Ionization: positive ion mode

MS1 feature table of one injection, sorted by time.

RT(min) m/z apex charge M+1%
16.98 699.645 2.7e1 - -
17.00 692.697 3.8e1 - -
17.00 193.162 3.1e1 - -
17.01 284.190 4.7e1 - -
17.01 340.031 3.7e1 - -
17.01 146.986 3.6e1 - -
17.01 686.460 2.9e1 - -
17.01 175.149 2.7e1 - -
17.01 543.456 1.8e1 - -
17.01 393.301 2.5e1 - -
17.01 765.507 1.7e1 - -
17.02 631.597 3.9e1 - -
17.02 697.657 3.9e1 - -
17.02 656.604 2.3e1 - -
17.02 950.526 1.8e1 - -
17.03 581.578 5.5e1 - -
17.03 562.528 4.8e1 - -
17.03 704.703 3.9e1 - -
17.03 445.320 3.8e1 - -
17.03 526.530 3.7e1 - -
17.03 680.695 3.7e1 - -
17.03 657.604 3.3e1 - -
17.03 722.726 2.6e1 - -
17.03 969.624 2.3e1 - -
17.03 526.428 2.1e1 - -
17.04 649.641 5.2e1 - -
17.04 928.574 4.2e1 - -
17.04 716.689 4.1e1 - -
17.04 642.584 3.9e1 - -
17.04 560.522 2.9e1 - -
17.04 518.466 2.6e1 - -
17.04 528.540 1.7e1 - -
17.04 869.459 1.4e1 - -
17.05 638.654 5.9e1 - -
17.05 628.568 4.6e1 - -
17.05 701.656 3.5e1 - -
17.05 665.677 3.3e1 - -
17.05 520.486 3.0e1 - -
17.05 273.167 2.8e1 - -
17.05 705.691 2.3e1 - -
17.05 544.479 2.0e1 - -
17.05 916.465 1.7e1 - -
17.06 647.624 5.7e1 - -
17.06 619.592 5.5e1 - -
17.06 565.551 5.1e1 - -
17.06 671.624 4.6e1 - -
17.06 682.631 4.3e1 - -
17.06 496.482 4.2e1 1 50
17.06 539.528 3.6e1 - -
17.06 1027.560 3.2e1 - -
17.06 968.627 3.2e1 - -
17.06 313.241 3.0e1 - -
17.06 569.461 2.7e1 - -
17.06 746.702 2.5e1 - -
17.06 753.693 1.3e1 - -
17.06 934.530 6.0e1 - -
17.06 605.578 5.6e1 - -
17.06 603.558 5.5e1 - -
17.06 615.558 5.5e1 - -
17.06 524.518 5.2e1 - -
17.06 680.683 5.1e1 - -
17.06 574.526 4.4e1 - -
17.06 570.608 2.7e1 - -
17.07 678.679 5.7e1 - -
17.07 663.649 4.9e1 - -
17.07 700.665 4.7e1 - -
17.07 391.288 4.5e1 - -
17.07 589.546 4.4e1 - -
17.07 641.570 3.7e1 - -
17.07 738.698 3.0e1 - -
17.07 597.619 2.6e1 - -
17.07 529.430 2.3e1 - -
17.08 562.538 6.0e1 - -
17.08 538.529 5.7e1 - -
17.08 567.567 5.3e1 - -
17.08 645.604 5.1e1 - -
17.08 599.525 4.3e1 - -
17.08 570.597 3.4e1 - -
17.08 557.479 3.1e1 - -
17.08 530.473 2.1e1 - -
17.08 528.556 1.9e1 - -
17.08 111.020 1.5e1 - -
17.09 688.658 6.0e1 - -
17.09 672.625 6.0e1 - -
17.09 628.581 5.8e1 - -
17.09 658.621 5.8e1 - -
17.09 656.607 5.3e1 - -
17.09 642.596 4.9e1 - -
17.09 686.643 4.9e1 - -
17.09 537.520 3.9e1 - -
17.09 551.532 3.8e1 - -
17.09 560.528 3.7e1 - -
17.09 587.520 3.7e1 - -
17.09 539.541 3.4e1 - -
17.09 523.499 3.2e1 - -
17.09 429.320 2.8e1 - -
17.09 569.587 2.8e1 - -
17.09 136.025 1.3e1 - -
17.10 651.643 4.5e1 - -
17.10 672.637 4.5e1 - -
17.10 718.710 3.7e1 - -
17.10 691.680 3.2e1 - -
17.10 685.639 3.2e1 - -
17.10 498.507 2.9e1 - -
17.10 611.642 2.7e1 - -
17.11 522.503 5.0e1 - -
17.11 526.540 4.2e1 - -
17.11 401.294 4.2e1 - -
17.11 441.310 4.2e1 - -
17.11 710.660 4.1e1 - -
17.11 708.721 4.0e1 - -
17.11 399.309 3.5e1 - -
17.11 494.467 2.8e1 - -
17.11 489.351 2.5e1 - -
17.11 533.367 2.4e1 - -
17.11 408.371 1.6e1 - -
17.11 479.443 1.5e1 - -
17.12 368.391 5.9e1 - -
17.12 617.571 4.5e1 - -
17.12 534.494 4.2e1 - -
17.12 673.628 3.9e1 - -
17.12 689.667 3.8e1 - -
17.12 545.477 3.2e1 - -
17.12 102.090 3.1e1 - -
17.12 369.396 2.9e1 - -
17.12 707.501 2.5e1 - -
17.12 504.455 2.0e1 - -
17.12 512.414 2.0e1 - -
17.12 642.581 5.1e1 - -
17.12 588.542 5.0e1 - -
17.12 670.614 4.8e1 - -
17.12 614.558 4.7e1 - -
17.12 577.551 4.7e1 - -
17.12 561.510 4.3e1 - -
17.12 526.436 2.3e1 - -
17.13 659.608 5.4e1 - -
17.13 553.549 5.3e1 - -
17.13 563.537 3.9e1 - -
17.13 719.687 3.2e1 - -
17.13 331.214 1.9e1 - -
17.14 575.524 3.8e1 - -
17.14 313.242 3.6e1 - -
17.14 583.601 3.5e1 - -
17.14 520.481 3.4e1 - -
17.14 506.468 3.0e1 - -
17.14 894.497 2.1e1 - -
17.15 665.666 4.5e1 - -
17.15 572.509 4.4e1 - -
17.15 682.654 4.3e1 - -
17.15 721.528 3.4e1 - -
17.15 599.539 2.8e1 - -
17.15 484.482 1.7e1 - -
17.15 450.397 1.6e1 - -
17.16 675.642 5.6e1 - -
17.16 603.561 5.2e1 - -
17.16 629.582 4.1e1 - -
17.16 731.508 3.0e1 - -
17.16 129.993 2.6e1 - -
17.16 529.440 1.9e1 - -
17.17 623.628 5.6e1 - -
17.17 102.130 3.9e1 - -
17.17 537.514 3.7e1 - -
17.17 706.514 3.5e1 - -
17.17 737.556 3.0e1 - -
17.17 569.578 2.9e1 - -
17.17 498.501 2.8e1 - -
17.17 341.266 2.2e1 - -
17.17 803.597 1.2e1 - -
17.17 701.417 4.9e1 - -
17.17 651.651 4.6e1 - -
17.17 587.533 3.6e1 - -
17.17 844.636 3.5e1 - -
17.17 217.108 3.4e1 - -
17.17 685.649 3.3e1 - -
17.17 443.330 2.9e1 - -
17.17 532.481 2.6e1 - -
17.17 775.560 2.2e1 - -
17.18 628.588 4.7e1 - -
17.18 560.518 4.5e1 - -
17.18 643.589 4.3e1 - -
17.18 671.626 3.9e1 - -
17.18 445.314 3.5e1 - -
17.18 705.556 3.5e1 - -
17.18 717.686 3.1e1 - -
17.18 702.429 3.1e1 - -
17.18 539.540 2.9e1 - -
17.18 722.517 2.5e1 - -
17.18 845.656 2.5e1 - -
17.18 577.409 2.1e1 - -
17.18 505.440 1.8e1 - -
17.18 515.425 1.7e1 - -
17.19 661.642 5.0e1 - -
17.19 744.523 3.9e1 - -
17.19 501.405 1.6e1 - -
17.20 663.647 5.7e1 - -
17.20 588.550 5.4e1 - -
17.20 577.536 5.1e1 - -
17.20 357.267 4.9e1 - -
17.20 551.536 4.9e1 - -
17.20 673.635 4.3e1 - -
17.20 553.558 3.5e1 - -
17.20 556.583 3.2e1 - -
17.20 531.394 2.7e1 - -
17.21 672.639 5.8e1 - -
17.21 540.548 5.7e1 - -
17.21 692.686 5.4e1 - -
17.21 702.678 4.9e1 - -
17.21 587.525 3.8e1 - -
17.21 570.476 3.3e1 - -
17.21 705.709 2.8e1 - -
17.21 341.272 2.3e1 - -
17.21 265.973 2.2e1 - -
17.21 442.311 2.0e1 - -
17.21 686.214 1.5e1 - -
17.23 670.623 4.5e1 - -
17.23 669.617 3.5e1 - -
17.23 599.521 3.0e1 - -
17.23 707.513 2.6e1 - -
17.23 355.290 2.1e1 - -
17.23 619.436 1.8e1 - -
17.23 420.325 1.6e1 - -
17.23 407.334 1.4e1 - -
17.23 575.536 4.2e1 - -
17.23 510.510 3.6e1 - -
17.23 443.340 3.5e1 - -
17.23 585.515 3.1e1 - -
17.23 738.693 3.0e1 - -
17.23 575.417 2.1e1 - -
17.23 466.426 2.0e1 - -
17.23 542.578 1.7e1 - -
17.23 304.976 1.3e1 - -
17.24 589.544 4.7e1 - -
17.24 567.567 4.4e1 - -
17.24 684.216 2.8e1 1 67
17.24 514.540 2.0e1 - -
17.24 542.461 1.8e1 - -
17.24 954.633 1.7e1 - -
17.24 467.442 1.1e1 - -
17.25 534.501 4.4e1 - -
17.25 736.723 4.0e1 - -
17.25 571.489 3.4e1 - -
17.25 611.642 3.1e1 - -
17.25 709.682 3.0e1 - -
17.25 518.455 2.6e1 - -
17.25 933.535 2.6e1 - -
17.25 853.456 2.4e1 - -
17.25 501.392 1.5e1 - -
17.26 602.564 6.0e1 - -
17.26 637.639 5.9e1 - -
17.26 579.557 5.7e1 - -
17.26 665.660 4.9e1 - -
17.26 667.688 3.0e1 - -
17.26 394.351 1.5e1 - -
17.27 605.573 5.8e1 - -
17.27 614.556 5.0e1 - -
17.27 421.334 2.5e1 - -
17.27 719.524 2.4e1 - -
17.27 406.331 2.3e1 - -
17.27 446.325 1.6e1 - -
17.27 111.019 1.2e1 - -
17.28 570.483 4.7e1 - -
17.28 547.492 3.9e1 - -
17.28 687.656 3.9e1 - -
17.28 710.673 3.7e1 - -
17.28 265.970 2.6e1 - -
17.28 527.438 2.5e1 - -
17.28 543.462 2.4e1 - -
17.28 511.505 2.1e1 - -
17.28 469.441 1.6e1 - -
17.28 704.696 5.6e1 - -
17.28 656.608 5.3e1 - -
17.28 628.569 4.6e1 - -
17.28 642.593 4.4e1 - -
17.28 669.622 4.2e1 - -
17.28 545.470 3.4e1 - -
17.28 613.542 3.4e1 - -
17.28 410.358 1.6e1 - -
17.29 661.633 5.4e1 - -
17.29 645.595 5.4e1 - -
17.29 638.666 4.8e1 - -
17.29 612.564 3.8e1 - -
17.29 722.707 3.6e1 - -
17.29 572.502 3.2e1 - -
17.29 714.689 3.2e1 - -
17.29 532.494 2.5e1 - -
17.29 621.451 2.4e1 - -
17.29 533.372 2.0e1 - -
17.29 933.520 1.4e1 - -
17.30 645.608 5.5e1 - -
17.30 399.318 4.4e1 - -
17.30 657.612 4.2e1 - -
17.30 441.314 4.1e1 - -
17.30 573.505 3.9e1 - -
17.30 494.471 2.8e1 - -
17.30 528.439 2.6e1 - -
17.30 415.294 2.1e1 - -
17.30 514.535 2.1e1 - -
17.31 551.531 4.4e1 - -
17.31 443.339 4.1e1 - -
17.31 584.509 3.3e1 - -
17.31 750.724 3.2e1 - -
17.31 506.476 3.0e1 - -
17.31 711.666 3.0e1 - -
17.31 226.957 2.6e1 - -
17.31 584.615 2.4e1 - -
17.31 533.492 2.4e1 - -
17.31 380.340 2.3e1 - -
17.31 764.720 2.3e1 - -
17.31 452.400 2.3e1 - -
17.31 556.591 2.1e1 - -
17.32 549.511 4.8e1 - -
17.32 560.515 4.7e1 - -
17.32 615.565 4.4e1 - -
17.32 589.553 4.3e1 - -
17.32 519.457 3.0e1 - -
17.32 960.601 2.8e1 - -
17.32 438.391 2.1e1 - -
17.32 531.387 1.9e1 - -
17.32 767.720 1.9e1 - -
17.32 136.024 1.4e1 - -
17.33 686.643 5.3e1 - -
17.33 563.524 4.9e1 - -
17.33 401.291 4.6e1 - -
17.33 637.652 4.4e1 - -
17.33 732.705 4.4e1 - -
17.33 629.575 4.4e1 - -
17.33 710.664 4.0e1 - -
17.33 697.657 3.9e1 - -
17.33 667.700 3.1e1 - -
17.33 664.460 3.1e1 - -
17.33 525.516 2.8e1 - -
17.33 556.464 2.6e1 - -
17.34 659.620 5.1e1 - -
17.34 722.684 4.8e1 - -
17.34 736.707 4.3e1 - -
17.34 699.633 3.3e1 - -
17.34 391.287 2.6e1 - -
17.34 693.506 2.4e1 - -
17.34 273.176 2.4e1 - -
17.34 406.339 2.4e1 - -
17.34 765.733 1.4e1 - -
17.34 675.640 5.5e1 - -
17.34 588.551 5.3e1 - -
17.34 671.621 4.6e1 - -
17.34 657.608 4.6e1 - -
17.34 599.540 3.9e1 - -
17.34 487.367 3.5e1 - -
17.34 523.511 2.7e1 - -
17.34 723.656 2.5e1 - -
17.34 511.497 2.2e1 - -
17.34 513.411 1.3e1 - -
17.35 643.582 5.4e1 - -
17.35 588.539 4.6e1 - -
17.35 357.264 4.4e1 - -
17.35 583.592 3.8e1 - -
17.35 654.598 3.6e1 - -
17.35 385.294 3.3e1 - -
17.35 429.321 3.0e1 - -
17.35 751.716 2.5e1 - -
17.35 485.367 1.7e1 - -
17.35 394.342 1.4e1 - -
17.35 450.397 1.3e1 - -
17.36 692.693 5.4e1 - -
17.36 565.548 5.2e1 - -
17.36 601.544 4.9e1 - -
17.36 146.983 3.9e1 - -
17.36 520.482 3.4e1 - -
17.36 597.621 3.4e1 - -
17.36 158.966 1.5e1 - -
17.36 380.344 1.3e1 - -
17.37 693.621 3.5e1 - -
17.37 701.648 3.3e1 - -
17.37 506.466 2.7e1 - -
17.37 831.681 1.2e1 - -
17.38 602.559 5.9e1 - -
17.38 658.626 5.6e1 - -
17.38 663.652 5.6e1 - -
17.38 524.524 4.2e1 - -
17.38 561.508 4.0e1 - -
17.38 571.487 2.8e1 - -
17.38 509.489 2.5e1 - -
17.38 530.446 1.9e1 - -
17.38 776.665 1.8e1 - -
17.38 396.340 1.3e1 - -
17.39 637.638 4.8e1 - -
17.39 526.541 4.1e1 - -
17.39 679.684 3.9e1 - -
17.39 541.557 2.4e1 - -
17.39 478.437 2.1e1 - -
17.39 393.307 1.9e1 - -
17.39 215.127 1.5e1 - -
17.39 581.576 5.3e1 - -
17.39 522.509 4.4e1 - -
17.39 563.534 4.2e1 - -
17.39 572.493 3.4e1 - -
17.39 532.486 3.2e1 - -
17.39 762.710 3.1e1 - -
17.39 513.523 1.7e1 - -
17.40 689.670 4.4e1 - -
17.40 574.537 4.4e1 - -
